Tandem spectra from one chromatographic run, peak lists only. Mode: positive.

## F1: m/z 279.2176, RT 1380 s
149.109 | 52
152.148 | 3
177.148 | 4
201.152 | 22
205.141 | 33
210.962 | 3
218.273 | 8
219.154 | 100

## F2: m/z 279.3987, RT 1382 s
107.148 | 3
149.143 | 28
201.123 | 29
204.910 | 19
205.165 | 11
218.242 | 2
219.133 | 100
223.211 | 3

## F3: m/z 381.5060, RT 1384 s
133.167 | 7
142.148 | 2
159.166 | 12
169.149 | 11
173.137 | 7
175.214 | 10
179.175 | 18
181.149 | 24
185.210 | 2
187.145 | 12
197.105 | 27
199.188 | 4
201.107 | 3
215.140 | 42
217.199 | 4
221.085 | 4
225.158 | 13
229.177 | 2
231.273 | 3
233.181 | 4
243.147 | 100
247.145 | 6
261.193 | 81
275.152 | 24
279.112 | 11
293.060 | 6
293.299 | 4
331.198 | 5
363.421 | 6

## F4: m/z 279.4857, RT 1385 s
149.124 | 27
201.179 | 17
205.083 | 14
205.255 | 4
215.169 | 3
219.127 | 100
220.211 | 2
223.102 | 2

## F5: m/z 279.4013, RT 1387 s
149.071 | 28
201.146 | 12
205.130 | 10
215.179 | 3
219.133 | 100
223.148 | 4

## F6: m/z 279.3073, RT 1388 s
149.150 | 27
201.045 | 7
205.176 | 19
218.781 | 4
219.134 | 100
251.117 | 5
260.148 | 5
261.099 | 3

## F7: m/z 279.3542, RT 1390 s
148.179 | 2
149.117 | 47
161.211 | 3
187.148 | 3
201.152 | 32
205.068 | 16
219.157 | 100
223.156 | 4
243.086 | 2

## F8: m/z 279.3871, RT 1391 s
149.140 | 39
165.161 | 7
187.211 | 3
201.093 | 10
205.101 | 7
219.124 | 100
223.117 | 3

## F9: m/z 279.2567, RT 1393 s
149.110 | 61
164.961 | 4
187.148 | 3
201.129 | 5
205.169 | 19
219.128 | 100
243.273 | 3
260.318 | 13
261.142 | 14

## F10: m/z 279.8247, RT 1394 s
149.130 | 26
201.150 | 17
205.086 | 20
206.148 | 2
219.110 | 100
220.135 | 5
223.146 | 5
233.242 | 2
251.180 | 3

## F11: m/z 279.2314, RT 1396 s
149.108 | 20
156.148 | 3
201.130 | 18
205.059 | 25
218.180 | 6
219.113 | 100
232.220 | 3
238.273 | 4
261.197 | 3

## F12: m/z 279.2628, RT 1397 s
149.117 | 55
201.044 | 12
205.112 | 9
205.250 | 2
219.120 | 100
223.211 | 4
233.200 | 2
243.153 | 3
251.273 | 2
260.267 | 8
261.218 | 4

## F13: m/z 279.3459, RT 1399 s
149.127 | 36
201.194 | 7
205.160 | 21
215.109 | 5
219.110 | 100
251.103 | 3

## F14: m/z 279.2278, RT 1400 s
149.146 | 93
201.165 | 8
204.840 | 5
205.118 | 25
218.242 | 6
219.163 | 100
222.210 | 3
223.211 | 5
238.055 | 3
243.211 | 7
260.211 | 2
261.117 | 3

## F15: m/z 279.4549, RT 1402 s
149.098 | 29
173.055 | 2
201.142 | 16
205.020 | 7
219.135 | 100
220.134 | 3
223.098 | 3

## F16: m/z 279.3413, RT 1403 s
131.085 | 3
149.075 | 71
163.182 | 6
201.143 | 47
202.242 | 3
204.849 | 8
205.142 | 29
215.117 | 5
219.154 | 100
243.148 | 7
256.867 | 8
261.183 | 8

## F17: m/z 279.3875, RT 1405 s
149.126 | 36
201.102 | 13
204.861 | 7
205.164 | 16
219.131 | 100
223.117 | 3
261.179 | 4

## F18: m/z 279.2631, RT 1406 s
149.144 | 20
173.211 | 2
201.209 | 14
205.132 | 22
215.088 | 5
219.109 | 100

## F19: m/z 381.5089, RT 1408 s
133.106 | 3
135.157 | 11
149.117 | 3
155.194 | 3
161.140 | 13
163.118 | 12
169.204 | 10
171.205 | 4
173.191 | 7
179.164 | 14
180.117 | 3
181.180 | 21
183.147 | 8
187.226 | 11
189.201 | 3
197.179 | 40
199.195 | 13
201.246 | 18
203.222 | 5
205.167 | 13
215.167 | 59
217.153 | 6
219.230 | 5
225.155 | 19
229.215 | 5
233.178 | 13
243.137 | 100
245.215 | 2
247.208 | 6
257.233 | 7
261.184 | 83
275.221 | 18
279.184 | 16
293.235 | 13
349.332 | 3

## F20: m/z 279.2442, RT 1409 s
149.127 | 45
201.153 | 18
205.138 | 12
219.150 | 100
221.210 | 3
223.180 | 3
237.180 | 2
243.136 | 2

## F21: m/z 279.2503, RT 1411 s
149.119 | 39
178.992 | 2
201.168 | 14
205.069 | 15
219.142 | 100
261.185 | 2

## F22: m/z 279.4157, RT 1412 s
149.140 | 44
201.154 | 20
205.126 | 18
219.136 | 100
223.091 | 4
249.148 | 8
250.961 | 2

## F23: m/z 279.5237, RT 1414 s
149.120 | 38
201.138 | 15
205.140 | 17
215.117 | 2
219.126 | 100
233.141 | 4

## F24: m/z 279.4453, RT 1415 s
149.133 | 55
165.148 | 3
201.130 | 11
204.243 | 4
205.058 | 19
205.190 | 4
219.136 | 100

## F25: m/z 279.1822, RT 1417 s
145.023 | 5
149.098 | 52
167.211 | 4
173.148 | 3
201.081 | 9
205.048 | 32
205.260 | 8
219.134 | 100
243.117 | 4

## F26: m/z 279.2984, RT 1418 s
95.117 | 7
140.117 | 4
149.125 | 91
167.117 | 6
196.242 | 7
201.123 | 32
204.988 | 24
205.158 | 7
217.179 | 13
218.179 | 3
219.134 | 100
221.242 | 3
223.211 | 3
255.898 | 3

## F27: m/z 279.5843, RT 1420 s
149.150 | 57
173.086 | 5
187.235 | 3
201.149 | 9
205.140 | 35
219.119 | 100
223.211 | 4

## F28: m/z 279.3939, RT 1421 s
149.137 | 91
167.023 | 3
201.128 | 14
205.086 | 41
215.174 | 5
219.128 | 100
225.117 | 2
233.148 | 3
243.242 | 2
261.138 | 3

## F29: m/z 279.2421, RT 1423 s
145.055 | 7
149.106 | 78
167.117 | 9
181.148 | 5
189.179 | 2
201.064 | 17
201.212 | 2
205.142 | 43
215.092 | 2
219.141 | 100
221.055 | 3
223.269 | 9
233.211 | 4
260.084 | 2
261.232 | 10

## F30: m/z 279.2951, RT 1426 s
149.104 | 68
159.117 | 3
201.147 | 9
205.143 | 26
217.148 | 6
219.122 | 100

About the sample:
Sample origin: Tithonia diversifolia
Extract: methanol:water 7:3
Material: leaves
Method: positive mode, ion trap
Title: C.lacinia e T. diversifolia
Repository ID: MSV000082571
